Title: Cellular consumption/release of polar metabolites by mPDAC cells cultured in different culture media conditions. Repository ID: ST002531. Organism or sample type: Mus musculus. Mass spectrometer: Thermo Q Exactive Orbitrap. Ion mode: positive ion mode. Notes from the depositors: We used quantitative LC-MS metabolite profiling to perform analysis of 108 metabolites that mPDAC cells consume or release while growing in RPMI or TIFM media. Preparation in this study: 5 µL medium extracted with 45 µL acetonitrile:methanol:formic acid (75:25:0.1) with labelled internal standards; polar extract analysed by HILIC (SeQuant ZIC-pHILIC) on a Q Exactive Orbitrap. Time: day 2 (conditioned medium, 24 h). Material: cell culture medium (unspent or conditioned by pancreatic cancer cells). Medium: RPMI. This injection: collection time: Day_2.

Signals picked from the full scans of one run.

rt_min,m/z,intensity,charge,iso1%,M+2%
10.33,175.072,2.7e5,-,-,-
10.33,283.210,2.2e5,-,-,-
10.33,185.129,2.0e5,-,-,-
10.33,229.119,1.2e5,-,-,-
10.33,347.261,1.0e5,-,-,-
10.33,383.219,7.8e4,-,-,-
10.35,221.081,4.6e5,-,-,-
10.35,314.135,1.8e5,-,-,-
10.35,242.078,1.7e5,-,-,-
10.35,175.108,1.3e5,-,-,-
10.35,139.051,1.2e5,-,-,-
10.35,220.134,1.2e5,-,-,-
10.35,341.047,9.7e4,-,-,-
10.35,98.769,7.7e4,-,-,-
10.35,246.135,6.4e4,-,-,-
10.37,315.159,2.4e5,-,-,-
10.37,553.894,2.2e5,-,-,-
10.37,77.043,1.8e5,-,-,-
10.37,370.276,1.6e5,-,-,-
10.37,250.052,1.3e5,-,-,-
10.37,464.145,1.2e5,-,-,-
10.37,115.659,9.9e4,-,-,-
10.37,256.784,9.3e4,-,-,-
10.37,106.000,6.8e4,-,-,-
10.39,153.104,3.6e5,-,-,-
10.39,153.050,3.4e5,-,-,-
10.39,175.060,3.3e5,-,-,-
10.39,193.134,3.0e5,-,-,-
10.39,165.114,2.4e5,-,-,-
10.39,148.086,1.5e5,-,-,-
10.39,115.089,1.3e5,-,-,-
10.39,354.183,1.2e5,-,-,-
10.39,327.130,1.1e5,-,-,-
10.39,306.182,9.6e4,-,-,-
10.39,94.785,9.4e4,-,-,-
10.39,264.962,9.3e4,-,-,-
10.39,125.920,8.4e4,-,-,-
10.39,74.204,7.8e4,-,-,-
10.41,148.056,5.3e5,-,-,-
10.41,146.981,4.2e5,-,-,-
10.41,262.051,4.1e5,-,-,-
10.41,118.061,3.0e5,-,-,-
10.41,151.090,2.8e5,-,-,-
10.41,173.137,2.1e5,-,-,-
10.41,317.146,2.0e5,-,-,-
10.41,259.141,1.8e5,-,-,-
10.41,320.148,1.7e5,-,-,-
10.41,175.091,1.4e5,-,-,-
10.41,98.002,1.2e5,-,-,-
10.41,139.087,1.1e5,-,-,-
10.41,97.533,1.1e5,-,-,-
10.41,144.157,1.0e5,-,-,-
10.41,89.217,9.3e4,-,-,-
10.41,260.795,8.7e4,-,-,-
10.41,84.064,7.6e4,-,-,-
10.41,93.018,6.8e4,-,-,-
10.43,192.025,3.7e5,-,-,-
10.43,119.090,2.9e5,-,-,-
10.43,371.094,2.1e5,-,-,-
10.43,335.076,2.0e5,-,-,-
10.43,366.077,1.8e5,-,-,-
10.43,510.311,1.6e5,-,-,-
10.43,131.034,1.4e5,-,-,-
10.43,117.451,1.3e5,-,-,-
10.43,115.972,1.3e5,-,-,-
10.43,195.089,1.2e5,-,-,-
10.43,586.862,1.1e5,-,-,-
10.43,130.864,1.1e5,-,-,-
10.43,90.042,1.0e5,-,-,-
10.43,89.071,1.0e5,-,-,-
10.43,244.119,9.9e4,-,-,-
10.43,74.213,9.7e4,-,-,-
10.43,90.458,9.1e4,-,-,-
10.43,150.226,9.0e4,-,-,-
10.43,138.025,8.5e4,-,-,-
10.43,73.917,8.3e4,-,-,-
10.43,85.196,8.3e4,-,-,-
10.43,85.193,7.6e4,-,-,-
10.43,109.254,7.6e4,-,-,-
10.43,74.197,7.3e4,-,-,-
10.43,75.805,7.2e4,-,-,-
10.45,151.071,3.3e5,-,-,-
10.45,136.051,3.1e5,-,-,-
10.45,359.149,3.0e5,-,-,-
10.45,214.100,2.9e5,-,-,-
10.45,349.112,2.7e5,-,-,-
10.45,199.108,1.8e5,-,-,-
10.45,170.043,1.7e5,-,-,-
10.45,213.094,1.7e5,-,-,-
10.45,469.813,1.6e5,-,-,-
10.45,305.148,1.6e5,-,-,-
10.45,177.078,1.5e5,-,-,-
10.45,159.470,1.4e5,-,-,-
10.45,138.035,1.3e5,-,-,-
10.45,250.891,1.2e5,-,-,-
10.45,285.120,1.2e5,-,-,-
10.45,187.108,1.2e5,-,-,-
10.45,158.354,1.1e5,-,-,-
10.45,74.852,1.1e5,-,-,-
10.45,115.970,1.1e5,-,-,-
10.45,638.337,1.0e5,-,-,-
10.45,300.131,1.0e5,-,-,-
10.45,271.362,9.8e4,-,-,-
10.45,81.563,9.7e4,-,-,-
10.45,121.251,8.4e4,-,-,-
10.45,79.115,8.2e4,-,-,-
10.45,72.399,8.1e4,-,-,-
10.47,183.121,5.6e5,-,-,-
10.47,194.104,4.7e5,-,-,-
10.47,159.530,3.2e5,-,-,-
10.47,149.058,2.9e5,-,-,-
10.47,662.506,2.0e5,-,-,-
10.47,138.114,1.9e5,-,-,-
10.47,393.212,1.8e5,-,-,-
10.47,134.081,1.8e5,-,-,-
10.47,685.187,1.7e5,-,-,-
10.47,424.003,1.7e5,-,-,-
10.47,85.206,1.6e5,-,-,-
10.47,203.103,1.5e5,-,-,-
10.47,363.240,1.5e5,-,-,-
10.47,391.210,1.4e5,-,-,-
10.47,294.449,1.4e5,-,-,-
10.47,166.094,1.1e5,-,-,-
10.47,437.018,1.1e5,-,-,-
10.47,115.975,1.0e5,-,-,-
10.47,384.588,1.0e5,-,-,-
10.47,395.816,9.7e4,-,-,-
10.47,109.809,9.6e4,-,-,-
10.47,74.222,9.4e4,-,-,-
10.47,115.949,9.3e4,-,-,-
10.47,113.241,9.2e4,-,-,-
10.47,80.150,9.1e4,-,-,-
10.47,138.028,8.0e4,-,-,-
10.49,148.066,3.9e5,-,-,-
10.49,270.139,3.5e5,-,-,-
10.49,159.077,3.1e5,-,-,-
10.49,242.136,3.0e5,-,-,-
10.49,151.090,2.8e5,-,-,-
10.49,257.082,2.4e5,-,-,-
10.49,231.055,2.4e5,-,-,-
10.49,135.073,1.7e5,-,-,-
10.49,145.098,1.6e5,-,-,-
10.49,238.136,1.6e5,-,-,-
10.49,159.590,1.5e5,-,-,-
10.49,107.608,9.7e4,-,-,-
10.49,108.151,9.5e4,-,-,-
10.49,237.907,9.2e4,-,-,-
10.49,130.465,8.8e4,-,-,-
10.49,75.486,8.7e4,-,-,-
10.49,78.775,8.3e4,-,-,-
10.51,296.157,6.0e5,-,-,-
10.51,182.115,3.7e5,-,-,-
10.51,324.219,2.2e5,-,-,-
10.51,553.842,1.5e5,-,-,-
10.51,424.008,1.2e5,-,-,-
10.51,433.242,1.2e5,-,-,-
10.51,200.165,1.1e5,-,-,-
10.51,158.101,1.1e5,-,-,-
10.51,262.145,1.0e5,-,-,-
10.51,126.055,9.5e4,-,-,-
10.53,162.613,3.9e5,-,-,-
10.53,90.092,2.7e5,-,-,-
10.53,293.124,2.4e5,-,-,-
10.53,257.163,2.2e5,-,-,-
10.53,523.467,1.3e5,-,-,-
10.55,290.137,2.6e5,-,-,-
10.55,147.070,1.8e5,-,-,-
10.55,278.124,1.6e5,-,-,-
10.55,356.075,1.0e5,-,-,-
10.55,318.131,8.7e4,-,-,-
10.55,152.945,8.6e4,-,-,-
10.55,213.160,8.2e4,-,-,-
10.55,74.204,6.8e4,-,-,-
10.57,296.213,4.5e5,-,-,-
10.57,215.103,1.9e5,-,-,-
10.57,195.122,1.7e5,-,-,-
10.57,121.088,1.4e5,-,-,-
10.57,138.052,1.3e5,-,-,-
10.57,161.093,1.3e5,-,-,-
10.57,254.115,1.3e5,-,-,-
10.57,129.055,1.1e5,-,-,-
10.57,170.118,1.1e5,-,-,-
10.57,228.109,5.7e4,-,-,-
10.59,167.094,2.1e5,-,-,-
10.59,152.102,1.5e5,-,-,-
10.59,139.056,1.3e5,-,-,-
10.59,137.083,1.2e5,-,-,-
10.59,98.072,1.1e5,-,-,-
10.59,158.093,1.1e5,-,-,-
10.59,865.324,1.1e5,-,-,-
10.59,229.119,1.0e5,-,-,-
10.59,170.129,9.4e4,-,-,-
10.59,131.092,8.0e4,-,-,-
10.59,294.207,5.3e4,-,-,-
10.61,151.090,1.8e5,-,-,-
10.61,116.035,1.6e5,-,-,-
10.61,202.072,1.6e5,-,-,-
10.61,216.036,1.4e5,-,-,-
10.61,223.049,1.3e5,-,-,-
10.61,103.087,1.1e5,-,-,-
10.61,332.186,1.0e5,-,-,-
10.61,154.098,9.5e4,-,-,-
10.61,197.997,8.5e4,-,-,-
10.61,167.000,7.7e4,-,-,-
10.61,464.115,7.6e4,-,-,-
10.61,159.113,7.5e4,-,-,-
10.61,250.093,7.1e4,-,-,-
10.61,85.184,7.0e4,-,-,-
10.61,165.625,6.0e4,-,-,-
10.63,179.085,5.3e5,-,-,-
10.63,91.050,5.3e5,-,-,-
10.63,120.048,4.6e5,-,-,-
10.63,76.031,2.7e5,-,-,-
10.63,438.071,2.5e5,-,-,-
10.63,161.075,1.6e5,-,-,-
10.63,159.533,1.4e5,-,-,-
10.63,147.085,1.3e5,-,-,-
10.63,346.102,1.3e5,-,-,-
10.63,110.072,1.2e5,-,-,-
10.63,157.061,1.0e5,-,-,-
10.63,662.517,8.2e4,-,-,-
10.63,217.119,7.4e4,-,-,-
10.63,74.024,7.0e4,-,-,-
10.63,142.098,6.9e4,-,-,-
10.63,94.053,6.7e4,-,-,-
10.63,159.475,5.8e4,-,-,-
10.63,266.138,5.6e4,-,-,-
10.65,178.009,3.9e5,-,-,-
10.65,140.063,3.1e5,-,-,-
10.65,337.042,1.9e5,-,-,-
10.65,160.041,1.8e5,-,-,-
10.65,175.072,1.7e5,-,-,-
10.65,88.040,1.7e5,-,-,-
10.65,161.094,1.3e5,-,-,-
10.65,363.038,1.1e5,-,-,-
10.65,147.094,8.3e4,-,-,-
10.65,459.962,7.2e4,-,-,-
10.65,226.108,7.0e4,-,-,-
10.65,213.124,6.8e4,-,-,-
10.65,360.002,6.7e4,-,-,-
10.65,330.203,6.2e4,-,-,-
10.67,128.071,5.6e5,-,-,-
10.67,341.056,2.5e5,-,-,-
10.67,280.135,9.3e4,-,-,-
10.67,319.061,7.0e4,-,-,-
10.69,147.071,1.3e5,-,-,-
10.69,319.074,8.6e4,-,-,-
10.69,440.386,5.8e4,-,-,-
10.69,141.103,5.7e4,-,-,-
10.69,114.092,4.6e4,-,-,-
10.71,257.150,1.5e5,-,-,-
10.71,258.139,9.8e4,-,-,-
10.71,168.124,8.0e4,-,-,-
10.71,228.135,5.2e4,-,-,-
10.71,86.097,5.0e4,-,-,-
10.73,131.118,2.6e5,-,-,-
10.73,325.172,2.1e5,-,-,-
10.73,273.120,1.2e5,-,-,-
10.73,173.093,8.4e4,-,-,-
10.73,115.088,7.9e4,-,-,-
10.73,208.128,6.2e4,-,-,-
10.73,297.218,5.3e4,-,-,-
10.73,131.163,4.9e4,-,-,-
10.75,237.137,1.3e5,-,-,-
10.75,146.028,1.2e5,-,-,-
10.75,274.093,9.6e4,-,-,-
10.75,195.079,7.0e4,-,-,-
10.75,240.171,6.9e4,-,-,-
10.75,503.163,6.9e4,-,-,-
10.75,174.113,6.7e4,-,-,-
10.75,141.066,6.3e4,-,-,-
10.75,250.989,5.9e4,-,-,-
10.75,392.289,5.8e4,-,-,-
10.75,383.219,5.6e4,-,-,-
10.77,255.048,2.7e5,-,-,-
10.77,245.114,1.4e5,-,-,-
10.77,204.005,1.3e5,-,-,-
10.77,299.136,8.8e4,-,-,-
10.77,298.102,6.9e4,-,-,-
10.77,243.997,6.3e4,-,-,-
10.77,87.056,5.7e4,-,-,-
10.77,283.166,5.0e4,-,-,-
10.77,273.109,4.6e4,-,-,-
10.77,208.134,4.5e4,-,-,-
10.79,113.160,2.6e5,-,-,-
10.79,113.167,2.1e5,-,-,-
10.79,213.090,1.8e5,-,-,-
10.79,277.030,1.5e5,-,-,-
10.79,235.072,9.6e4,-,-,-
10.79,113.153,8.5e4,-,-,-
10.79,198.053,7.9e4,-,-,-
10.79,139.051,6.9e4,-,-,-
10.79,216.124,5.2e4,-,-,-
10.81,321.151,4.0e5,-,-,-
10.81,283.154,3.8e5,-,-,-
10.81,178.092,2.7e5,-,-,-
10.81,332.096,1.2e5,-,-,-
10.81,113.176,1.1e5,-,-,-
10.81,205.083,8.8e4,-,-,-
10.81,438.380,7.7e4,-,-,-
10.81,137.139,5.9e4,-,-,-
10.81,96.096,5.8e4,-,-,-
10.81,239.150,5.4e4,-,-,-
10.81,194.104,4.7e4,-,-,-
10.83,285.169,4.4e5,-,-,-
10.83,320.035,1.2e5,-,-,-
10.83,191.141,8.4e4,-,-,-
10.83,303.141,7.3e4,-,-,-
10.83,638.111,7.1e4,-,-,-
10.83,680.481,6.2e4,-,-,-
10.83,231.098,6.2e4,-,-,-
10.83,142.098,5.0e4,-,-,-
10.83,123.456,4.7e4,-,-,-
10.85,109.124,4.9e5,-,-,-
10.85,112.158,3.6e5,-,-,-
10.85,642.173,1.5e5,-,-,-
10.85,114.161,1.2e5,-,-,-
10.85,360.151,8.3e4,-,-,-
10.85,669.111,8.1e4,-,-,-
10.85,103.062,7.8e4,-,-,-
10.87,322.911,1.4e5,-,-,-
10.87,335.158,1.1e5,-,-,-
10.87,647.129,1.0e5,-,-,-
10.87,305.147,9.3e4,-,-,-
10.87,254.144,7.9e4,-,-,-
10.87,316.189,7.2e4,-,-,-
10.87,79.990,7.2e4,-,-,-
10.87,131.082,5.6e4,-,-,-
10.87,293.223,5.6e4,-,-,-
10.87,155.118,5.5e4,-,-,-
10.87,190.050,5.4e4,-,-,-
10.87,201.124,5.0e4,-,-,-
10.87,156.139,4.8e4,-,-,-
10.87,102.092,4.6e4,-,-,-
10.89,128.954,3.7e5,-,-,-
10.89,298.053,2.8e5,-,-,-
10.89,104.112,1.9e5,-,-,-
10.89,104.096,1.4e5,-,-,-
10.89,400.888,1.4e5,-,-,-
10.89,182.085,1.3e5,-,-,-
10.89,113.169,1.3e5,-,-,-
10.89,275.174,1.2e5,-,-,-
10.89,625.147,1.2e5,-,-,-
10.89,113.152,1.1e5,-,-,-
10.89,113.175,9.5e4,-,-,-
10.89,283.123,9.1e4,-,-,-
10.89,424.039,8.4e4,-,-,-
10.89,104.121,7.8e4,-,-,-
10.89,104.092,6.4e4,-,-,-
10.89,136.062,4.7e4,-,-,-
10.91,261.122,4.3e5,-,-,-
10.91,104.098,1.5e5,-,-,-
10.91,123.041,1.1e5,-,-,-
10.91,104.101,7.7e4,-,-,-
10.91,193.095,5.8e4,-,-,-
10.91,204.124,5.2e4,-,-,-
10.93,263.136,2.9e5,-,-,-
10.93,372.191,1.2e5,-,-,-
10.93,209.178,8.6e4,-,-,-
10.93,203.053,7.1e4,-,-,-
10.93,186.107,6.2e4,-,-,-
10.93,133.098,6.1e4,-,-,-
10.93,405.201,5.5e4,-,-,-
10.93,350.414,5.0e4,-,-,-
10.95,365.106,2.0e5,-,-,-
10.95,104.075,8.1e4,-,-,-
10.95,136.097,5.4e4,-,-,-
10.95,299.116,5.2e4,-,-,-
10.97,286.153,3.6e5,-,-,-
10.97,277.096,6.8e4,-,-,-
10.97,131.163,6.4e4,-,-,-
10.97,252.145,5.9e4,-,-,-
10.97,360.324,5.5e4,-,-,-
10.97,282.170,5.1e4,-,-,-
10.97,100.087,4.7e4,-,-,-
10.97,307.162,4.4e4,-,-,-
10.99,310.152,3.6e5,-,-,-
10.99,189.135,1.5e5,-,-,-
10.99,304.028,5.7e4,-,-,-
10.99,122.082,5.3e4,-,-,-
10.99,245.150,5.2e4,-,-,-
11.01,324.219,1.3e5,-,-,-
11.01,163.098,9.9e4,-,-,-
11.01,160.181,7.9e4,-,-,-
11.01,104.119,7.5e4,-,-,-
11.01,326.010,6.2e4,-,-,-
11.01,106.046,5.7e4,-,-,-
11.03,278.988,2.5e5,-,-,-
11.03,175.120,1.3e5,-,-,-
11.03,300.109,1.0e5,-,-,-
11.03,332.134,9.0e4,-,-,-
11.03,159.533,8.4e4,-,-,-
11.03,340.991,6.3e4,-,-,-
11.03,235.081,6.3e4,-,-,-
11.03,250.179,6.0e4,-,-,-
11.03,248.043,5.9e4,-,-,-
11.03,358.224,5.8e4,-,-,-
11.03,320.005,5.5e4,-,-,-
11.03,547.003,5.5e4,-,-,-
11.03,286.992,5.2e4,-,-,-
